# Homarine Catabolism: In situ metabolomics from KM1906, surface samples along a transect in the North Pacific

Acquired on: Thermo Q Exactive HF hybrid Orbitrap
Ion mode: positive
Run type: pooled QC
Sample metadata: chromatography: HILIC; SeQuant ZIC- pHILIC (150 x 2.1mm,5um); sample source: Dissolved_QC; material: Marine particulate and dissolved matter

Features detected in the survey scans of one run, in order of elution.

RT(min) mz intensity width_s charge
0.06 167.107 1.0e5 6 -
0.13 115.965 6.3e4 14 -
0.13 112.089 5.3e4 6 -
0.13 119.090 4.6e4 69 -
0.13 255.044 2.8e4 6 -
0.15 204.121 8.8e4 5 -
0.15 107.967 7.3e4 6 -
0.15 173.202 5.0e4 6 -
0.15 74.262 2.8e4 5 -
0.16 151.012 9.4e4 35 -
0.16 369.135 8.2e4 7 -
0.16 210.029 4.9e4 36 -
0.16 316.285 4.2e4 27 -
0.16 438.194 4.1e4 8 -
0.16 208.191 3.3e4 14 -
0.16 360.311 2.7e4 24 -
0.16 142.997 2.5e4 6 -
0.18 312.230 6.8e4 51 -
0.18 709.516 4.0e4 30 -
0.18 399.395 3.3e4 14 -
0.18 179.064 2.6e4 25 -
0.18 172.153 2.5e4 22 -
0.18 323.270 2.4e4 6 -
0.18 399.359 2.2e4 6 -
0.19 436.343 9.2e4 141 -
0.19 95.019 8.4e4 17 -
0.19 186.185 3.6e4 10 -
0.19 218.212 3.4e4 11 -
0.19 166.050 2.9e4 81 -
0.19 290.252 2.8e4 49 -
0.19 212.024 2.6e4 7 -
0.19 306.182 2.4e4 30 -
0.21 464.374 6.4e4 85 -
0.21 117.960 3.1e4 16 -
0.21 101.080 2.7e4 79 -
0.21 150.092 2.3e4 55 -
0.21 533.351 2.0e4 14 -
0.21 60.058 2.0e4 8 -
0.23 428.276 3.7e4 27 -
0.23 318.301 3.2e4 15 -
